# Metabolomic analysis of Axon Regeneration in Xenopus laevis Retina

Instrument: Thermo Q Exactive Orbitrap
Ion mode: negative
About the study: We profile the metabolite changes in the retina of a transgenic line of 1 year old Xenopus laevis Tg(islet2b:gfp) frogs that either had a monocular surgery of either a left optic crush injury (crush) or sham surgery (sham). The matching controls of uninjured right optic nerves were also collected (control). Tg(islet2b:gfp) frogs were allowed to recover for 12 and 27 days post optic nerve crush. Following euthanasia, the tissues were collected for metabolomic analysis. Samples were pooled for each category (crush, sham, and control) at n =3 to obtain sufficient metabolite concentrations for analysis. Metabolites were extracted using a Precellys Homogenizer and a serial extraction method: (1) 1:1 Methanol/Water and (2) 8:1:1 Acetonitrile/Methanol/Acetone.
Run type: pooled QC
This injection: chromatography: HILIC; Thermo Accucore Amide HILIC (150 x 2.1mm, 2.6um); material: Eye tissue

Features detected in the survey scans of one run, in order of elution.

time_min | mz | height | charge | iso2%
2.51 | 288.757 | 2.5e3 | - | -
2.51 | 194.012 | 2.4e3 | - | -
2.51 | 171.847 | 2.3e3 | - | -
2.51 | 131.035 | 2.2e3 | - | -
2.51 | 274.716 | 2.1e3 | - | -
2.51 | 169.873 | 2.0e3 | - | -
2.51 | 279.056 | 1.4e3 | - | -
2.56 | 356.681 | 1.9e3 | - | -
2.59 | 286.072 | 4.3e3 | - | -
2.59 | 121.912 | 4.1e3 | - | -
2.59 | 353.909 | 3.5e3 | - | -
2.59 | 836.524 | 3.0e3 | 1 | -
2.59 | 179.862 | 2.9e3 | - | -
2.59 | 287.152 | 2.4e3 | - | -
2.59 | 405.205 | 1.7e3 | - | -
2.59 | 160.007 | 1.5e3 | - | -
2.59 | 419.221 | 1.4e3 | - | -
2.59 | 182.899 | 1.3e3 | - | -
2.62 | 391.189 | 2.1e4 | - | -
2.62 | 125.899 | 1.5e4 | - | -
2.62 | 345.184 | 1.4e4 | - | -
2.62 | 307.961 | 1.3e4 | - | -
2.62 | 260.141 | 1.0e4 | - | -
2.62 | 144.894 | 8.8e3 | - | -
2.62 | 118.004 | 8.2e3 | - | -
2.62 | 246.125 | 8.1e3 | - | -
2.62 | 232.109 | 7.7e3 | - | -
2.62 | 121.003 | 4.8e3 | - | -
2.62 | 240.761 | 4.5e3 | - | -
2.62 | 309.959 | 4.0e3 | - | -
2.62 | 100.903 | 2.7e3 | - | -
2.62 | 158.072 | 1.3e3 | - | -
2.62 | 280.983 | 8.9e2 | - | -
2.66 | 84.950 | 2.2e4 | - | -
2.66 | 220.814 | 1.9e4 | - | -
2.66 | 185.865 | 1.6e4 | - | -
2.66 | 305.964 | 1.4e4 | - | -
2.66 | 172.083 | 1.3e4 | - | -
2.66 | 224.803 | 1.3e4 | - | -
2.66 | 336.078 | 1.2e4 | - | -
2.66 | 125.898 | 9.8e3 | - | -
2.66 | 275.824 | 5.5e3 | - | -
2.66 | 219.091 | 4.0e3 | - | -
2.66 | 245.947 | 3.4e3 | - | -
2.66 | 148.906 | 2.4e3 | - | -
2.66 | 309.067 | 1.7e3 | - | -
2.66 | 249.942 | 1.7e3 | - | -
2.70 | 105.018 | 3.6e3 | - | -
2.74 | 352.073 | 8.9e3 | - | -
2.74 | 84.989 | 4.2e3 | - | -
2.80 | 381.160 | 2.1e4 | 1 | -
2.80 | 160.843 | 1.4e4 | - | -
2.80 | 259.816 | 9.6e3 | - | -
2.80 | 418.081 | 9.4e3 | - | -
2.80 | 250.112 | 9.2e3 | - | -
2.80 | 187.106 | 9.0e3 | - | -
2.80 | 137.008 | 7.9e3 | - | -
2.80 | 171.007 | 5.5e3 | - | -
2.80 | 298.097 | 5.4e3 | - | -
2.80 | 136.909 | 4.8e3 | - | -
2.80 | 195.815 | 4.8e3 | - | -
2.80 | 288.088 | 4.3e3 | - | -
2.80 | 518.075 | 3.1e3 | - | -
2.80 | 164.899 | 3.0e3 | - | -
2.80 | 432.097 | 2.7e3 | - | -
2.80 | 124.954 | 2.6e3 | - | -
2.80 | 183.920 | 2.3e3 | - | -
2.80 | 172.941 | 1.7e3 | - | -
2.80 | 191.997 | 1.5e3 | - | -
2.80 | 512.296 | 1.5e3 | - | -
2.83 | 148.952 | 5.4e3 | - | -
2.87 | 922.561 | 2.4e3 | - | -
2.93 | 194.988 | 2.2e4 | - | -
2.93 | 344.979 | 2.1e4 | - | -
2.93 | 180.899 | 1.1e4 | - | -
2.93 | 159.994 | 7.5e3 | - | -
2.93 | 312.973 | 5.6e3 | - | -
2.93 | 208.988 | 4.8e3 | - | -
2.93 | 226.824 | 3.5e3 | - | -
2.93 | 112.952 | 3.3e3 | - | -
2.93 | 296.982 | 2.5e3 | - | -
2.93 | 230.986 | 1.9e3 | - | -
2.93 | 190.997 | 1.8e3 | - | -
2.93 | 118.991 | 1.6e3 | - | -
2.93 | 240.994 | 9.5e2 | - | -
2.93 | 88.987 | 9.0e2 | - | -
2.93 | 309.102 | 8.8e2 | - | -
2.95 | 168.989 | 2.0e4 | - | -
2.95 | 171.007 | 1.6e4 | - | -
2.95 | 206.012 | 1.4e4 | - | -
2.95 | 245.752 | 1.4e4 | - | -
2.95 | 259.816 | 1.2e4 | - | -
2.95 | 294.982 | 1.2e4 | - | -
2.95 | 138.005 | 1.2e4 | - | -
2.95 | 252.014 | 1.2e4 | - | -
2.95 | 197.802 | 1.2e4 | - | -
2.95 | 254.012 | 1.1e4 | - | -
2.95 | 218.817 | 9.5e3 | - | -
2.95 | 220.814 | 9.5e3 | - | -
2.95 | 259.050 | 8.0e3 | - | -
2.95 | 298.943 | 7.9e3 | - | -
2.95 | 153.991 | 7.6e3 | - | -
2.95 | 258.985 | 7.1e3 | - | -
2.95 | 594.323 | 7.1e3 | - | -
2.95 | 190.004 | 7.1e3 | - | -
2.95 | 231.071 | 7.1e3 | - | -
2.95 | 422.230 | 6.8e3 | - | -
2.95 | 173.004 | 6.3e3 | - | -
2.95 | 259.001 | 5.8e3 | - | -
2.95 | 126.921 | 5.7e3 | - | -
2.95 | 124.923 | 5.3e3 | - | -
2.95 | 368.084 | 5.0e3 | - | -
2.95 | 362.970 | 4.8e3 | - | -
2.95 | 195.816 | 4.4e3 | - | -
2.95 | 286.073 | 4.4e3 | - | -
2.95 | 208.786 | 4.3e3 | - | -
2.95 | 203.018 | 3.9e3 | - | -
2.95 | 172.026 | 3.6e3 | - | -
2.95 | 78.918 | 3.5e3 | - | -
2.95 | 167.931 | 3.3e3 | - | -
2.95 | 518.075 | 3.0e3 | - | -
2.95 | 179.840 | 2.8e3 | - | -
2.95 | 130.992 | 2.7e3 | - | -
2.95 | 157.862 | 2.2e3 | - | -
2.95 | 181.837 | 2.2e3 | - | -
2.95 | 256.822 | 1.9e3 | - | -
2.95 | 297.869 | 1.5e3 | - | -
2.95 | 468.078 | 1.5e3 | - | -
2.95 | 419.221 | 1.4e3 | - | -
2.95 | 308.998 | 1.3e3 | - | -
2.99 | 386.075 | 2.3e4 | 1 | -
2.99 | 181.036 | 2.0e4 | - | -
2.99 | 418.081 | 9.7e3 | 1 | -
2.99 | 105.018 | 5.8e3 | - | -
2.99 | 270.065 | 5.3e3 | - | -
2.99 | 121.003 | 4.5e3 | - | -
2.99 | 218.103 | 4.0e3 | - | -
2.99 | 172.110 | 3.2e3 | - | -
2.99 | 248.973 | 1.9e3 | - | -
2.99 | 90.009 | 1.7e3 | - | -
2.99 | 299.100 | 1.3e3 | - | -
2.99 | 302.151 | 1.1e3 | - | -
3.02 | 300.097 | 2.0e4 | - | -
3.02 | 314.113 | 1.7e4 | 1 | -
3.02 | 336.078 | 1.5e4 | 1 | -
3.02 | 209.833 | 1.0e4 | - | -
3.02 | 118.004 | 9.5e3 | - | -
3.02 | 318.087 | 5.4e3 | - | -
3.02 | 110.999 | 5.1e3 | - | -
3.02 | 180.989 | 5.0e3 | - | -
3.02 | 236.081 | 4.8e3 | - | -
3.02 | 179.841 | 3.1e3 | - | -
3.02 | 177.844 | 2.7e3 | - | -
3.02 | 209.004 | 2.6e3 | - | -
3.02 | 203.844 | 2.5e3 | - | -
3.02 | 172.074 | 2.3e3 | - | -
3.02 | 131.989 | 2.1e3 | - | -
3.02 | 258.819 | 2.0e3 | - | -
3.02 | 436.072 | 1.9e3 | - | -
3.02 | 160.994 | 1.6e3 | - | -
3.02 | 190.054 | 1.3e3 | - | -
3.02 | 237.090 | 1.3e3 | - | -
3.02 | 218.992 | 1.1e3 | - | -
3.06 | 156.056 | 1.6e4 | - | -
3.06 | 214.880 | 1.1e4 | - | -
3.06 | 222.830 | 1.1e4 | - | -
3.06 | 224.827 | 1.0e4 | - | -
3.06 | 287.078 | 1.0e4 | - | -
3.06 | 138.859 | 1.0e4 | - | -
3.06 | 191.855 | 1.0e4 | - | -
3.06 | 129.975 | 8.6e3 | - | -
3.06 | 262.976 | 6.5e3 | - | -
3.06 | 136.034 | 5.9e3 | - | -
3.06 | 136.909 | 4.8e3 | - | -
3.06 | 166.004 | 4.1e3 | - | -
3.06 | 160.838 | 3.2e3 | - | -
3.06 | 119.946 | 2.5e3 | - | -
3.06 | 286.070 | 2.1e3 | - | -
3.06 | 163.985 | 2.1e3 | - | -
3.06 | 265.851 | 1.8e3 | - | -
3.06 | 171.870 | 1.7e3 | - | -
3.06 | 195.991 | 1.6e3 | - | -
3.06 | 281.126 | 1.6e3 | - | -
3.06 | 84.008 | 1.6e3 | - | -
3.06 | 87.720 | 1.5e3 | - | -
3.06 | 145.949 | 1.5e3 | - | -
3.06 | 211.831 | 1.4e3 | - | -
3.13 | 128.959 | 2.3e4 | - | -
3.13 | 137.008 | 2.0e4 | - | -
3.13 | 146.965 | 6.2e3 | - | -
3.13 | 126.880 | 5.8e3 | - | -
3.13 | 197.889 | 5.5e3 | - | -
3.13 | 336.859 | 5.3e3 | - | -
3.13 | 207.918 | 5.2e3 | - | -
3.13 | 128.877 | 4.7e3 | - | -
3.13 | 159.878 | 4.0e3 | - | -
3.13 | 224.983 | 3.3e3 | - | -
3.13 | 197.963 | 2.8e3 | - | -
3.13 | 112.997 | 2.5e3 | - | -
3.13 | 194.924 | 2.3e3 | - | -
